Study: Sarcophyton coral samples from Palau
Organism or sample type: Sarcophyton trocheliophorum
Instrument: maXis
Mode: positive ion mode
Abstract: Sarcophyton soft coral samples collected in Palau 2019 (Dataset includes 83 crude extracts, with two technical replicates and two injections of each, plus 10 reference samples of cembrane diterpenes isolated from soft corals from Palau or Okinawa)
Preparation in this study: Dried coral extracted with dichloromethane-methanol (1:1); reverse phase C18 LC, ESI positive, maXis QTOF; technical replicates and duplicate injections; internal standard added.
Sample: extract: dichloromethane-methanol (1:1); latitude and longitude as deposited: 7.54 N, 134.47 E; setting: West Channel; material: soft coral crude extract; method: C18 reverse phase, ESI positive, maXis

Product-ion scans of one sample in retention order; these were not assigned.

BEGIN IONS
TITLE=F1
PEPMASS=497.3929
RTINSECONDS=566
99.050 1
251.107 1
309.091 1
365.156 1
494.562 1
495.465 1
497.393 100
END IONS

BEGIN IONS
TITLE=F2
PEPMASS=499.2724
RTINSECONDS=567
79.020 5
119.058 3
123.014 3
133.074 3
163.055 3
165.075 4
187.127 4
193.100 4
196.152 4
245.133 4
262.236 4
497.277 9
497.392 100
499.272 64
END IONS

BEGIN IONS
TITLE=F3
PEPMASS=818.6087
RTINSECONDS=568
104.077 10
132.076 5
146.956 9
184.052 100
613.556 5
635.538 9
636.539 5
747.508 4
748.509 3
759.533 34
760.539 16
761.540 7
798.595 18
799.600 10
800.602 3
815.568 30
816.600 56
818.610 36
END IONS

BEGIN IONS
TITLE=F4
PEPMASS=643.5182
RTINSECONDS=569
95.054 4
109.072 3
119.057 4
245.211 4
256.250 5
262.238 67
263.242 12
264.252 6
280.250 26
281.253 5
334.300 5
337.167 10
339.180 5
341.198 4
355.179 14
357.195 4
500.479 100
501.483 38
502.491 13
518.490 100
519.494 39
520.501 13
625.507 4
641.444 10
END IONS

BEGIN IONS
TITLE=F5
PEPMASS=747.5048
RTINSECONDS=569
184.052 100
185.055 8
493.273 4
495.290 9
744.590 6
745.597 4
747.505 52
END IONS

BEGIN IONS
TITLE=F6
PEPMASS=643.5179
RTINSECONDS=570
95.054 4
97.070 4
126.004 3
133.074 3
245.209 4
256.249 4
262.238 70
263.241 15
264.253 7
280.249 28
281.254 5
323.188 3
334.300 4
339.183 5
341.199 4
343.214 4
355.181 5
355.214 6
357.193 4
500.480 99
501.483 40
502.490 13
518.490 100
519.493 44
520.502 14
521.508 3
583.433 6
625.506 6
641.448 10
END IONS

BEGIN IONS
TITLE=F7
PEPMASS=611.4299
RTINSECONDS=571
297.194 5
338.175 8
339.181 3
355.179 100
356.181 24
357.187 3
609.427 10
611.435 20
END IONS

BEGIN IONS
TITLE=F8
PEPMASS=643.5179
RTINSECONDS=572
95.054 4
119.056 3
121.072 3
133.074 3
245.210 4
262.238 73
263.241 16
264.254 8
280.250 25
281.251 5
325.201 3
334.298 5
339.181 5
341.199 4
343.214 3
355.180 9
357.195 4
500.480 100
501.483 39
502.491 14
503.496 3
518.490 100
519.493 38
520.503 18
521.508 3
625.509 3
640.454 3
641.453 14
END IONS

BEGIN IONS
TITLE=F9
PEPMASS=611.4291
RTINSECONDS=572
84.995 24
109.072 4
121.073 5
149.109 6
159.057 5
159.089 4
175.087 5
177.071 6
189.070 5
195.155 8
297.195 39
299.150 6
310.215 6
322.183 5
323.188 10
325.201 7
338.175 53
339.179 18
340.183 9
341.199 12
343.216 7
353.154 4
353.255 7
355.178 81
356.182 30
357.196 10
359.219 11
371.174 5
595.429 7
608.423 9
608.675 10
609.342 5
609.423 52
609.505 30
609.670 8
611.437 100
END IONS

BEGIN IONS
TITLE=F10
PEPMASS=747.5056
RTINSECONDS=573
184.052 58
185.055 5
313.262 2
491.258 7
492.261 2
497.305 16
498.309 4
744.593 4
745.595 3
747.505 100
END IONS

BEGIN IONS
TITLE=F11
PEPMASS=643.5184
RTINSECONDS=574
93.038 3
95.054 3
119.057 3
245.211 3
256.250 4
262.238 60
263.241 14
264.252 6
280.249 26
281.256 4
325.199 3
334.299 5
337.167 4
339.181 7
341.198 5
343.214 7
355.179 25
356.183 7
357.192 6
500.478 91
501.483 34
502.492 17
503.498 3
518.490 100
519.494 38
520.503 20
521.504 3
625.508 4
640.461 3
641.451 21
END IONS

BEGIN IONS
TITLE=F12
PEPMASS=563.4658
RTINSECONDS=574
81.036 4
95.053 3
109.071 6
119.057 3
121.072 5
123.090 4
131.061 4
133.075 4
135.090 14
145.077 5
147.092 4
149.107 10
159.092 5
173.111 5
205.177 5
215.161 18
233.173 16
239.220 4
257.231 4
282.264 5
307.214 19
308.218 5
310.297 8
313.262 100
314.264 17
561.387 5
561.444 6
END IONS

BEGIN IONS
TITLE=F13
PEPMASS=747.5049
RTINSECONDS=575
184.052 100
185.055 7
491.257 8
497.305 18
498.307 5
744.592 5
745.593 3
747.505 94
END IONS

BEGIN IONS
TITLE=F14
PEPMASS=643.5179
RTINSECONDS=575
95.054 3
109.071 3
119.056 3
126.004 4
245.211 3
256.247 4
262.238 62
263.241 15
264.253 12
280.249 24
281.254 5
325.201 5
334.299 4
339.184 10
340.186 4
341.200 5
343.215 7
355.178 13
357.193 5
500.479 100
501.482 34
502.492 16
503.500 4
518.490 98
519.493 34
520.503 22
521.506 6
625.506 4
641.426 20
END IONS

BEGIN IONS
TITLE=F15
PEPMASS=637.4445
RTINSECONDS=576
355.178 100
356.181 18
357.186 3
635.428 3
637.445 9
END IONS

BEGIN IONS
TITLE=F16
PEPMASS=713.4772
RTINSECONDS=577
184.052 14
355.178 100
356.181 21
357.186 3
711.493 3
713.479 10
END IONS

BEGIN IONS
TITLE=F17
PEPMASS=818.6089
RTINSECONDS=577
85.069 4
86.062 7
104.076 10
124.972 3
146.958 16
184.052 100
185.055 4
613.554 8
614.561 6
635.543 14
636.548 11
637.550 4
747.505 5
759.533 71
760.536 41
761.539 12
798.595 31
799.596 14
800.601 4
814.622 6
815.584 17
815.623 17
816.604 74
818.609 65
END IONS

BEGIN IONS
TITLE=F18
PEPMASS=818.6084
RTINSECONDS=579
86.064 5
104.077 17
128.119 3
132.074 6
146.956 24
184.052 100
185.054 3
355.181 3
613.555 10
614.563 5
635.540 25
636.537 9
759.533 75
760.537 43
761.539 15
798.595 19
799.601 11
800.601 6
814.628 6
815.598 19
816.605 72
818.607 67
END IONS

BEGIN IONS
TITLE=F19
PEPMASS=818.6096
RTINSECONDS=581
85.067 3
86.063 8
104.077 16
132.073 8
146.957 25
161.108 3
184.052 100
343.217 4
613.563 11
614.562 4
635.535 28
636.539 9
637.560 5
757.522 4
759.533 78
760.538 38
761.542 13
763.521 3
764.514 4
764.576 4
798.592 26
799.600 15
800.600 7
801.621 4
814.574 4
814.632 5
815.611 24
816.604 85
818.606 66
END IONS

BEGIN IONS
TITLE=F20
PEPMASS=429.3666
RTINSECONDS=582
95.054 3
135.054 3
137.069 5
139.050 3
149.071 12
159.092 4
163.089 9
165.068 100
166.072 12
173.110 3
175.090 6
177.069 17
191.086 18
201.107 4
205.103 16
206.107 4
219.119 8
289.202 3
429.366 13
END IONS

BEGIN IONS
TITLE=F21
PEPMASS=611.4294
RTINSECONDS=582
84.995 11
99.013 6
109.071 8
119.057 4
121.073 6
143.060 4
147.091 5
175.085 5
188.024 7
195.154 6
257.234 4
297.195 7
309.203 4
310.212 6
311.215 6
325.166 4
338.175 13
339.185 11
341.200 7
342.204 5
343.210 4
353.167 4
353.193 5
353.258 7
355.178 97
356.182 23
357.194 13
359.217 6
608.424 7
608.495 6
608.670 6
609.340 4
609.427 44
609.509 35
609.675 7
611.433 100
END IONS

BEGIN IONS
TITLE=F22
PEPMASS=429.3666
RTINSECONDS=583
95.050 3
107.055 6
109.072 4
121.071 5
135.057 5
137.033 5
149.069 10
151.050 3
159.094 4
161.070 4
161.107 4
163.052 4
163.088 19
165.068 100
166.071 13
167.048 5
173.107 5
175.089 3
176.061 4
177.068 21
177.104 7
178.071 4
187.093 4
189.106 5
191.086 10
201.107 4
204.096 4
205.103 29
206.106 4
219.119 11
233.136 4
367.182 3
367.213 3
427.205 11
427.300 10
429.363 13
END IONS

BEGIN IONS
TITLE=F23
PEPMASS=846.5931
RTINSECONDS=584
85.069 2
86.065 3
104.077 20
119.056 1
132.075 4
135.092 2
151.053 2
161.110 1
171.095 2
181.063 1
184.052 46
241.174 2
337.171 2
339.184 1
343.176 1
415.311 3
518.343 2
658.596 2
661.550 2
665.589 6
666.595 2
667.593 3
775.560 2
785.551 3
786.542 2
787.555 2
800.569 2
801.593 1
843.563 4
843.663 5
844.594 3
844.727 2
846.592 100
END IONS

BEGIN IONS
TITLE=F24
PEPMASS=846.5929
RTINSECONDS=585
95.055 1
104.077 29
128.115 3
132.075 8
133.073 2
146.957 2
184.052 42
185.056 2
203.162 1
223.107 2
267.113 1
283.164 1
321.316 2
331.253 1
355.179 2
361.265 1
415.311 2
426.293 2
518.342 3
544.364 3
658.575 3
664.567 1
665.587 6
667.599 6
704.486 1
760.561 1
785.572 1
787.558 3
800.573 3
801.564 2
843.525 3
843.600 4
843.663 4
844.582 5
844.696 2
846.592 100
END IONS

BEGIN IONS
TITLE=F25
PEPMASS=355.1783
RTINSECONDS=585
105.043 6
125.033 5
137.032 6
143.049 8
155.056 5
157.079 5
197.114 6
201.104 5
277.136 5
287.150 5
294.062 5
353.166 14
355.177 100
END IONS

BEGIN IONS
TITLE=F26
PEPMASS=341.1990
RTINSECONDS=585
109.039 5
123.014 5
137.075 7
161.072 6
171.095 5
175.088 4
205.988 5
216.127 5
339.182 19
341.197 100
END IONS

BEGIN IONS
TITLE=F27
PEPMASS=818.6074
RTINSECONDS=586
86.063 14
104.077 23
113.104 4
119.058 4
128.118 5
132.076 8
146.957 23
184.053 82
185.057 4
237.092 4
274.125 4
311.260 4
333.157 4
341.201 4
353.152 4
355.174 5
389.193 5
429.264 4
462.161 4
613.558 10
614.556 6
635.540 28
636.537 21
637.544 6
757.523 6
759.533 98
760.541 57
761.535 17
798.592 32
799.598 21
801.588 4
814.630 11
815.579 24
815.615 29
816.607 100
818.605 87
END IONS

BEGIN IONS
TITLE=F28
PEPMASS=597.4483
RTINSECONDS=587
119.056 5
121.073 5
157.075 4
159.100 7
161.109 6
173.111 6
189.107 4
199.129 4
241.140 6
309.173 7
313.261 5
323.186 15
325.203 44
326.204 11
337.166 4
338.171 4
339.182 63
339.275 4
340.186 14
341.199 38
342.203 6
343.213 29
344.222 7
345.223 4
497.395 8
498.398 5
553.443 5
565.431 4
579.440 16
581.451 6
594.422 19
594.545 7
595.328 5
595.431 100
595.563 5
597.449 95
END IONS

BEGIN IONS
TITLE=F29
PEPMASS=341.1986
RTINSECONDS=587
71.013 8
93.038 7
95.016 6
119.057 9
173.106 6
185.110 7
253.119 6
298.262 6
339.183 29
341.199 100
END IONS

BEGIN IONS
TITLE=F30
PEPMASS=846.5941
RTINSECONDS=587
104.077 18
128.117 2
132.074 9
146.961 1
178.085 1
184.052 34
185.058 2
191.123 2
207.977 1
338.177 1
341.194 1
361.264 1
470.137 1
486.370 1
499.353 1
518.345 2
529.417 1
531.389 1
531.443 1
631.521 1
657.582 1
658.590 2
663.569 2
665.591 2
667.591 2
786.552 2
787.563 3
788.552 2
800.567 2
843.567 2
843.660 4
843.716 3
844.604 3
844.679 2
844.736 2
846.593 100
END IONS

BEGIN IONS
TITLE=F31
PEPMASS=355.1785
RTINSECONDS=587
155.120 6
181.064 6
257.129 4
295.138 5
310.329 4
353.159 6
355.178 100
END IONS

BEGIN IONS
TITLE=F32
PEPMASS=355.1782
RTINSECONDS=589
81.037 4
123.051 4
149.076 8
149.110 5
221.066 5
223.074 6
353.147 5
355.178 100
END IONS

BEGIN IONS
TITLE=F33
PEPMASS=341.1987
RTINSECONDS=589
95.016 5
109.070 7
133.073 7
145.077 5
149.070 11
173.080 5
173.106 7
189.142 5
209.058 12
285.211 6
339.131 5
339.185 19
341.198 100
END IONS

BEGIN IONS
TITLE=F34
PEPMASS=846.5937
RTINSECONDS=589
86.063 2
95.055 1
104.076 19
105.080 1
113.104 1
128.115 1
132.075 7
146.955 1
159.097 1
178.082 3
184.052 25
203.089 1
207.979 1
331.250 1
339.180 1
369.199 1
371.172 1
389.187 1
518.343 2
529.415 1
544.359 1
661.558 1
665.589 2
667.614 1
677.464 1
783.446 2
787.571 3
799.607 2
800.582 2
801.562 1
803.602 1
843.493 1
843.595 4
843.707 2
844.592 5
846.594 100
END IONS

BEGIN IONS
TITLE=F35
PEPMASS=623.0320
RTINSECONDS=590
84.995 5
269.922 4
287.934 3
289.931 5
290.915 5
331.944 10
339.183 12
341.199 4
349.952 4
351.948 7
393.963 18
395.958 5
413.970 12
415.965 10
455.984 16
457.982 4
475.990 18
477.987 31
540.004 83
541.009 10
558.014 27
623.032 100
END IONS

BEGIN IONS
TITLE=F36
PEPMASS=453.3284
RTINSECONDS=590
187.016 100
188.019 14
205.028 5
453.329 12
END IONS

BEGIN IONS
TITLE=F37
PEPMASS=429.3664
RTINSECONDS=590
135.055 4
137.070 6
139.050 4
149.071 17
151.051 6
163.089 13
165.068 100
166.072 11
167.048 7
175.091 8
177.069 19
179.084 3
187.093 4
191.086 15
201.110 5
205.103 15
219.120 8
303.220 4
427.296 4
429.366 15
END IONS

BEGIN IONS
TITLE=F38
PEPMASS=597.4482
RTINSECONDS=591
95.053 3
133.077 2
149.107 1
173.111 1
195.081 1
196.072 2
271.131 2
280.251 2
289.162 2
297.176 2
298.170 2
299.128 2
313.263 9
317.138 1
325.202 3
327.223 2
337.166 2
338.170 2
339.184 10
339.284 3
340.179 2
340.284 2
341.198 19
342.201 7
343.216 10
344.219 2
345.232 2
429.323 2
553.431 2
577.519 2
594.419 19
594.545 7
595.369 3
595.433 29
595.545 2
597.448 100
END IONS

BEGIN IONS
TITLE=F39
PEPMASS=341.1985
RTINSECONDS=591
91.021 6
111.053 5
111.086 6
123.090 6
145.074 7
157.080 5
175.090 7
201.105 5
339.185 24
341.199 100
END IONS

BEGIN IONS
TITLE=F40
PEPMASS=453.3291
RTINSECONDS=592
187.016 100
188.020 13
205.025 4
451.249 4
453.332 11
END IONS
